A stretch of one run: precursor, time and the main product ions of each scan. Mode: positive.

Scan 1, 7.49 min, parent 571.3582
121.0257	55
149.0230	999
150.0263	127
167.0322	41
205.0849	249
206.0913	79
242.0817	43
245.2839	43
279.0905	41
279.1577	233
291.1960	52
291.2328	75
292.2010	57
293.2063	177
294.2146	52
295.1844	47
301.1397	376
302.1490	39

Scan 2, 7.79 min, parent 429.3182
109.0978	70
119.1046	84
124.0533	73
155.8410	71
165.0146	70
177.1994	73
179.0538	75
185.0560	106
210.9712	70
298.1610	72
298.7413	84
324.3251	612
325.3259	90
355.2258	69
371.2039	71
392.2454	99
427.2942	99
429.3163	999

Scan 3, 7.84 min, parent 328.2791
100.0742	622
108.1077	421
139.1130	408
148.0835	421
151.1743	408
159.0667	999
160.0680	427
165.1117	408
166.1196	383
172.0749	383
183.9249	390
185.1562	421
186.1122	415
197.1395	427
207.0888	427
221.0881	433
326.1835	641
326.2462	616

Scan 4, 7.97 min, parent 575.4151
112.1187	126
124.0335	133
125.0895	144
130.0986	126
164.9318	187
169.0453	150
227.2096	141
261.1026	146
267.1244	124
277.1415	157
295.2133	126
297.2729	133
301.1442	150
306.2747	211
321.2455	242
361.2252	133
405.2886	126
575.4118	999

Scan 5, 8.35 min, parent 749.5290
73.0287	117
121.1034	163
184.0759	538
185.0696	117
187.0843	140
195.0000	264
265.2523	176
287.0970	153
299.0336	145
378.3341	115
467.2826	122
479.2345	117
563.5164	119
575.5145	132
577.5164	999
578.5262	302
605.5525	226
607.5756	214

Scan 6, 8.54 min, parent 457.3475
109.1040	167
139.1097	128
143.9549	156
155.0678	128
161.0225	159
176.9296	126
177.0875	156
187.0189	117
192.1836	163
237.0606	117
238.2036	143
288.2634	119
337.1005	139
343.2118	130
353.3610	137
396.3147	130
455.5009	165
457.3483	999

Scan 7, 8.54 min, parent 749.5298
87.1000	155
165.9197	150
173.9388	167
179.0964	167
184.0726	999
238.1361	148
275.2484	179
352.2447	153
385.2666	148
404.7402	162
420.7596	160
554.8782	155
575.5106	214
577.5192	461
578.5148	388
579.5267	188
605.5468	350
606.5535	277

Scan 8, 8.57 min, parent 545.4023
225.1199	93
249.0778	93
249.1435	85
263.1935	93
265.2789	84
274.0099	95
274.0494	95
295.1893	87
305.2492	84
316.9871	89
327.0708	108
351.8531	92
425.4084	100
475.6858	95
501.2563	108
502.5032	89
542.1971	84
545.4028	999

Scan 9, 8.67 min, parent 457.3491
98.0976	88
125.0606	76
135.0881	80
163.1052	76
181.0651	111
184.0725	105
187.9608	83
227.0898	99
229.1583	79
252.1523	86
255.0773	78
300.0968	95
374.1957	80
412.3702	83
442.8941	78
455.1721	96
455.3263	92
457.3510	999

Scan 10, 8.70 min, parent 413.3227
95.0853	85
109.1000	90
155.9852	77
158.0875	73
162.0534	71
163.0595	84
201.0607	68
221.0587	77
230.0710	76
235.0818	93
236.0581	117
256.0084	77
281.1881	76
303.1762	72
345.8909	79
359.2032	68
386.0309	86
413.3226	999

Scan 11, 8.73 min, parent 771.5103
99.0844	105
176.9946	90
184.0724	999
192.9892	90
195.0012	438
241.2259	102
265.2498	131
350.2667	104
391.2713	135
437.8010	119
442.2291	90
443.3082	88
577.5178	145
578.5237	115
627.5354	88
629.5262	145
726.5610	95
771.5161	156

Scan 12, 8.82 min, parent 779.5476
86.0994	107
146.9786	95
150.1399	88
164.9305	86
174.1593	97
181.7881	95
184.0730	999
209.1134	99
266.2837	93
291.0073	90
310.2149	90
361.2744	83
460.1134	86
468.3405	97
482.9582	92
604.5210	110
775.6185	137
779.5461	139

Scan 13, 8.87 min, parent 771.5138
79.0510	69
99.0786	75
117.0679	80
133.0892	76
184.0726	999
195.0028	380
333.3090	79
342.3108	119
345.2924	98
434.3065	73
441.3104	72
459.9388	71
472.3153	81
575.2100	71
578.5219	114
627.5272	131
629.5461	70
771.5222	113

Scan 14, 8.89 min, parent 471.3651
98.9855	122
99.0904	119
133.0994	111
172.1687	92
213.0901	90
251.2000	92
254.2876	111
287.2858	95
309.1934	93
331.2073	101
356.3231	115
361.3008	92
371.3404	115
390.8888	90
411.3214	120
453.3250	92
469.2786	99
471.3649	999

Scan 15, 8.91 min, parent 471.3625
95.0872	108
98.0582	108
107.0871	136
137.0753	128
153.0228	120
155.0432	122
161.1336	118
184.0705	112
191.1518	122
195.0936	118
200.8916	122
228.1604	114
254.3033	150
269.2109	130
318.1598	118
382.7456	122
425.2242	136
471.3661	999

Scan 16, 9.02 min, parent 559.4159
143.9799	140
167.0793	151
184.0733	147
224.0775	136
232.9868	142
249.1503	156
250.1144	138
251.1277	243
260.1758	131
319.2157	138
347.1565	136
347.2379	142
365.1499	180
373.3121	131
421.4373	131
517.3317	167
543.7448	129
559.4191	999

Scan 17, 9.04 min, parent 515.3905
105.0767	77
109.1042	75
118.0852	55
124.0911	74
127.0895	51
135.0004	51
143.0788	61
165.0812	61
227.1109	52
247.2400	53
248.1723	57
259.1252	53
261.2188	55
330.2314	52
333.3125	55
469.2874	65
471.3394	67
515.3937	999

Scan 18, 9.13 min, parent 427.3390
97.1039	101
109.1019	105
113.1291	87
122.1062	89
132.0923	90
155.0160	86
163.0113	89
184.0746	89
222.1209	87
228.1724	89
240.9821	99
255.8112	89
268.2529	107
323.0036	92
324.3234	999
325.3324	166
343.2637	101
427.3372	937

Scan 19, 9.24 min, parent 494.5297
119.0830	87
150.0960	95
151.9746	84
160.9898	88
166.0914	83
173.1377	83
175.1180	83
184.0759	127
197.1898	76
242.2458	79
244.2951	94
248.0782	86
254.2827	94
270.2796	128
271.2774	86
394.3587	82
479.5262	82
494.5287	999

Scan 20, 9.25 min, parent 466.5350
101.0690	163
107.0480	113
109.1000	111
127.1499	105
135.0142	104
136.9264	123
163.1483	113
169.0919	132
173.0096	111
181.0303	116
184.0759	113
257.9935	111
270.3214	118
294.0567	109
310.2568	113
323.3537	116
371.2900	109
466.5310	999

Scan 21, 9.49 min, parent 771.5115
106.0835	55
118.0872	51
133.0832	66
184.0729	999
195.0029	250
195.0369	59
214.1242	63
264.2647	60
341.3028	137
395.1760	53
551.3161	51
578.5152	63
627.5352	196
628.5378	117
632.5635	51
633.5773	93
769.5794	54
771.5046	85

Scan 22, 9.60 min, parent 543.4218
75.1089	140
89.0589	149
159.0688	137
226.2220	175
231.1698	182
263.1950	160
264.2086	155
270.2328	196
277.0754	144
284.1477	137
306.6646	144
354.1129	137
364.9561	135
373.2582	135
389.3303	149
427.3625	153
526.2147	142
543.4193	999

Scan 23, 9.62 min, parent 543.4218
124.0866	138
125.0739	122
149.1332	128
154.0523	116
161.1336	118
173.0671	130
185.0156	114
205.1967	112
227.2006	126
279.0044	142
279.1571	114
297.0708	144
354.9886	110
400.1509	106
505.2878	114
541.3276	124
541.4040	120
543.4224	999

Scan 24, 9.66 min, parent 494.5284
109.0979	65
128.1087	63
149.1283	61
154.1262	74
173.1407	58
186.1881	69
191.0308	65
205.1881	63
209.1592	59
212.0901	60
242.2890	71
251.1494	60
270.2780	177
292.0387	60
367.2149	63
477.8299	69
488.1920	60
494.5309	999

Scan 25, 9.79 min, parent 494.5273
101.0697	174
101.0869	148
121.1022	121
142.0913	142
150.0448	119
161.1411	112
189.1562	115
193.8461	119
211.0914	119
217.1629	123
267.1730	119
283.1732	123
341.2152	117
410.3381	136
477.4129	115
492.3756	185
492.5490	127
494.5277	999

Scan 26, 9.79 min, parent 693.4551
169.0478	114
184.0740	215
189.1184	140
267.2444	109
311.2939	102
314.2432	106
341.1748	106
351.2536	148
392.3085	234
393.2991	137
417.2849	112
423.3037	106
505.3502	203
549.4841	116
550.4974	270
551.5002	102
691.4983	164
693.4523	999

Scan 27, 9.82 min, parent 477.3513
88.0767	589
112.0954	544
115.0207	606
123.0855	553
124.1220	714
135.1153	660
149.1282	526
168.9031	669
200.1652	535
209.1965	571
226.1082	606
254.2777	830
256.2626	999
386.2845	580
394.2637	553
431.3544	740
475.3667	562
477.3485	803

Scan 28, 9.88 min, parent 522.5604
91.0527	152
124.0902	157
125.0428	134
135.1158	134
173.1298	143
231.0609	139
242.1035	146
255.2531	143
261.1961	134
296.3586	150
319.2242	143
352.9952	150
381.3255	211
441.4102	143
483.5112	137
507.4276	179
519.3850	220
522.5606	999

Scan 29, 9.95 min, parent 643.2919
86.0956	119
124.0821	111
127.1095	116
133.0901	112
137.9960	104
208.0710	108
264.2702	223
307.1901	111
321.2426	112
375.3113	109
387.3047	112
401.4000	101
405.2963	103
475.3736	103
640.4290	112
641.4067	117
641.5233	148
643.2917	999

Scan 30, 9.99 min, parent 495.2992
101.0692	43
109.0979	48
145.1140	43
150.0667	47
165.1152	51
173.1246	45
198.9886	43
200.0865	42
200.2018	44
214.1767	58
244.2702	46
312.3283	53
318.7969	51
350.3113	71
408.4801	45
439.8288	46
451.3505	43
495.2991	999

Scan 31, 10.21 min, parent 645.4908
106.0671	174
117.0892	157
137.1334	155
163.0974	147
191.0280	179
193.1355	179
252.2752	147
258.1179	145
263.2205	145
264.2700	498
282.2856	192
350.2628	264
389.3416	174
405.3283	162
630.6131	209
643.4780	159
643.5433	192
645.4874	999

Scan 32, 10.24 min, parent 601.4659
95.0852	153
122.1040	125
124.0883	133
125.0917	188
165.1141	122
167.9796	127
176.1533	149
197.0251	129
220.0490	138
230.1252	140
251.0204	129
273.2702	138
279.0840	135
305.1799	131
581.4907	125
598.2325	129
598.3860	129
601.4642	999

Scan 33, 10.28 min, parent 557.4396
81.0660	137
101.0730	154
122.0754	143
124.0873	128
132.1036	124
136.1251	154
163.0671	128
193.1107	122
201.1197	152
265.1980	122
270.2522	122
275.1562	124
320.2976	126
389.3535	132
433.3000	132
513.4193	158
515.4496	145
557.4361	999

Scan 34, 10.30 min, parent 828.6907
124.9984	97
184.0722	999
253.2710	97
264.2676	163
265.2656	148
276.0506	107
305.9815	108
306.1739	102
311.2941	93
333.0004	96
384.3761	131
545.3216	99
630.6158	329
631.6245	123
648.6262	195
649.6328	114
810.6837	177
811.6737	116

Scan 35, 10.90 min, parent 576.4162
101.0690	160
203.0724	155
231.1939	160
307.1070	596
342.1928	144
363.1738	999
364.1793	221
378.3522	160
419.2373	543
419.3056	164
420.2405	284
473.1144	146
475.2978	244
476.3110	221
520.3686	168
521.3708	175
574.5356	164
576.4149	206

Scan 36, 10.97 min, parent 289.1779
116.0507	107
121.1027	144
124.0852	125
129.1302	115
137.0988	103
145.9848	122
146.0600	318
147.0673	259
149.0757	115
170.0861	97
175.0627	999
176.0664	271
177.0676	97
188.0692	286
189.0716	95
216.1071	117
217.1018	110
226.2133	95

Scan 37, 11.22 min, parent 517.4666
46.9103	172
161.1338	148
163.0039	121
206.1463	150
226.2222	123
235.0547	125
256.9286	125
276.2426	143
313.2811	132
316.9948	143
341.1315	130
381.2077	132
471.4120	195
473.2232	146
503.4449	150
515.3985	199
515.4392	461
517.4684	999

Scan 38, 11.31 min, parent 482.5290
179.1074	43
219.0949	42
219.2215	53
220.9968	45
226.2537	87
230.2454	53
254.2853	162
256.2885	46
258.2780	95
259.2994	41
282.3141	50
283.3180	46
310.3461	70
447.4239	63
464.5177	155
465.5228	70
480.5481	126
482.5286	999

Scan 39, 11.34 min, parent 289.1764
121.0301	127
124.0864	341
133.0521	119
146.0603	204
148.0866	119
148.8203	138
151.1133	121
166.0953	174
172.0905	121
174.0614	131
175.0619	999
176.0673	185
177.0729	117
186.0581	138
187.0573	240
188.0712	204
191.1473	146
200.1080	138

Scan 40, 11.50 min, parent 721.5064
123.1166	129
184.0729	299
255.1188	114
339.1444	119
473.3527	119
495.2710	176
496.2631	119
518.3245	127
542.5081	153
551.3287	431
551.4944	153
577.5190	397
579.5263	123
607.3889	307
608.3914	115
685.4357	999
703.4578	132
719.5262	119

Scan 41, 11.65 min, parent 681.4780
107.9665	254
273.1488	229
282.2711	254
291.1938	262
313.1873	292
337.3236	262
383.1658	288
495.2661	944
496.2596	423
497.3482	241
513.2051	271
551.3307	999
552.3254	572
607.3955	440
608.3906	411
621.5492	233
663.4488	872
679.4643	428

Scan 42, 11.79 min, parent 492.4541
98.9164	706
101.0757	878
135.1205	565
138.9716	585
161.1211	626
198.9916	646
221.1770	656
273.1422	565
274.1188	565
275.0444	565
301.1791	616
331.3449	605
357.1605	585
373.2276	565
431.3909	605
451.2242	596
451.3294	585
489.4363	999

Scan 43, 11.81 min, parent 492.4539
109.1063	571
125.0562	999
129.0781	812
164.1274	604
193.0059	670
219.0654	637
219.2096	758
226.8982	615
254.2432	670
289.2231	724
296.1877	659
305.2114	582
333.1420	659
339.1625	714
365.1841	604
433.3169	626
464.0103	593
490.3843	648

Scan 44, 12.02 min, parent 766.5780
109.1022	177
117.0938	160
124.9963	149
135.0098	170
164.0079	142
184.0693	237
185.0781	362
225.1532	139
369.9442	144
415.1162	151
442.0711	151
483.3913	146
577.5141	272
627.5330	209
723.4883	160
762.5800	205
764.6155	165
766.5754	999

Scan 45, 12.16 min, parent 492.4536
78.9520	770
106.0631	759
122.0711	722
166.9250	819
191.1682	806
193.1190	770
209.1277	746
223.0936	722
228.0253	795
267.0561	782
270.2392	782
301.1755	867
307.2112	734
332.8407	759
334.0349	806
372.1644	710
412.2612	819
433.3078	999

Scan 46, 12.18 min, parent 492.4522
95.0892	422
120.0808	366
153.0720	372
169.0377	397
189.1127	379
193.0032	366
221.0174	416
242.2398	391
254.2464	385
269.1915	366
323.1181	391
405.3364	999
410.1302	354
452.4864	360
455.3123	422
476.4671	397
477.7219	379
489.3886	379

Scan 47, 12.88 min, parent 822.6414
158.9711	78
184.0806	123
190.1064	83
199.1320	88
226.9523	66
264.2673	91
269.0775	91
378.8981	91
423.2432	71
484.1738	70
484.5413	76
620.5231	65
628.5953	104
646.6304	86
738.5433	63
808.6696	66
820.6590	86
822.6415	999

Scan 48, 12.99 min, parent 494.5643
85.1006	54
86.1031	66
128.1089	55
205.0517	60
207.1263	57
210.1525	59
240.2738	71
270.2860	64
287.1681	58
293.2157	58
403.0631	71
413.3185	62
424.1882	61
451.2709	58
462.4403	58
489.3089	54
492.3475	54
494.5667	999

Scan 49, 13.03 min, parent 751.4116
117.0571	145
123.0813	158
152.8975	141
158.9661	231
184.0769	279
217.0782	141
260.1678	156
269.8769	147
295.1043	164
335.2824	154
616.5532	212
709.3801	999
710.3896	324
711.3810	350
712.3793	249
714.8807	143
747.4232	151
749.5134	186

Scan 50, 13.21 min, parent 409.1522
124.0921	86
138.9979	126
143.0100	79
182.8484	72
211.0052	100
212.0060	84
227.0309	177
228.0217	88
229.0235	122
230.0151	102
231.0141	97
238.9978	78
251.0338	106
268.0615	999
270.0603	282
271.0588	84
309.0881	79
379.2735	77

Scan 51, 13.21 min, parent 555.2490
90.9751	110
112.9370	99
124.0913	100
152.0655	100
158.9637	186
207.1149	102
216.9334	189
227.0362	153
228.0173	107
242.1564	108
252.0422	105
268.0609	999
269.0598	159
270.0623	399
271.0669	113
309.0863	819
311.0853	387
553.6393	102

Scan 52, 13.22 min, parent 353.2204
108.0108	137
117.0723	139
124.0871	255
131.0625	172
172.0877	510
179.1074	137
188.9939	176
214.1392	139
230.1394	999
231.0138	191
231.1429	228
241.0123	143
253.0341	199
254.1683	145
255.1403	172
269.0647	168
270.0605	516
295.1660	257

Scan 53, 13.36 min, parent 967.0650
90.9786	138
143.9978	156
182.0908	115
238.9127	144
262.9238	109
263.8884	117
389.9967	103
468.8002	113
479.8000	105
523.6863	111
690.3379	142
794.4053	125
812.5873	99
857.7400	111
921.6153	111
922.0105	999
923.0149	431
924.0508	115

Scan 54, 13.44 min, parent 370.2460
107.0618	117
124.0865	999
125.0865	90
166.0812	93
168.9394	91
184.9318	90
194.0234	104
216.8965	93
227.0838	100
231.1335	97
232.1439	88
232.9320	130
248.8647	105
254.1416	114
255.8398	107
268.2592	229
286.8639	124
296.8926	91

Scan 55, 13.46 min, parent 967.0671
133.1108	80
181.0463	77
182.0963	95
230.8917	68
338.9280	93
360.9078	75
411.0835	69
437.0984	104
462.1107	85
484.3786	87
487.9374	103
794.1482	88
861.9607	76
922.0061	999
922.1061	81
923.0104	268
924.0179	89
937.1761	97

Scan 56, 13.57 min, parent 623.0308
118.9615	210
138.0498	232
168.0002	214
246.9149	214
312.1643	278
365.0052	214
384.3649	307
409.7828	275
415.9753	232
477.0569	264
489.1368	246
496.9995	232
540.0074	999
544.0039	257
558.0131	218
574.7899	225
580.9348	260
623.0335	560

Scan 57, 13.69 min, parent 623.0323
309.8856	308
310.0045	326
331.9635	281
357.1000	317
395.9706	437
430.4166	299
436.8281	361
471.1748	281
475.9965	294
477.9841	615
496.6874	281
498.0350	361
540.0107	999
555.1218	281
558.0179	428
561.0950	285
569.4504	281
623.0330	767

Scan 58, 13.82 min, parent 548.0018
95.0165	210
113.9639	259
115.9595	999
117.9605	249
133.9699	526
166.9395	261
171.9652	145
183.9517	257
184.9488	279
231.9015	165
380.0241	143
389.8438	141
451.4910	218
470.4890	143
508.9746	255
509.9732	212
526.9978	192
527.5011	279

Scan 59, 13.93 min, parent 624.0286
103.0086	61
186.9619	50
305.7322	57
319.9242	53
350.9515	60
372.7780	51
436.8033	50
455.9889	55
457.9774	59
458.8986	49
466.1059	49
473.7643	50
490.3244	50
505.8865	50
540.0024	292
560.8644	53
622.0276	999
622.0938	55

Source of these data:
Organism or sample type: Pseudomonas aeruginosa
MS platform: maXis
Sample: treatment: no bicarbonate (control); strain: PACF09
Dataset: Bicarbonate and Pseudomonas 3D
Keywords: 3D Microbial culture
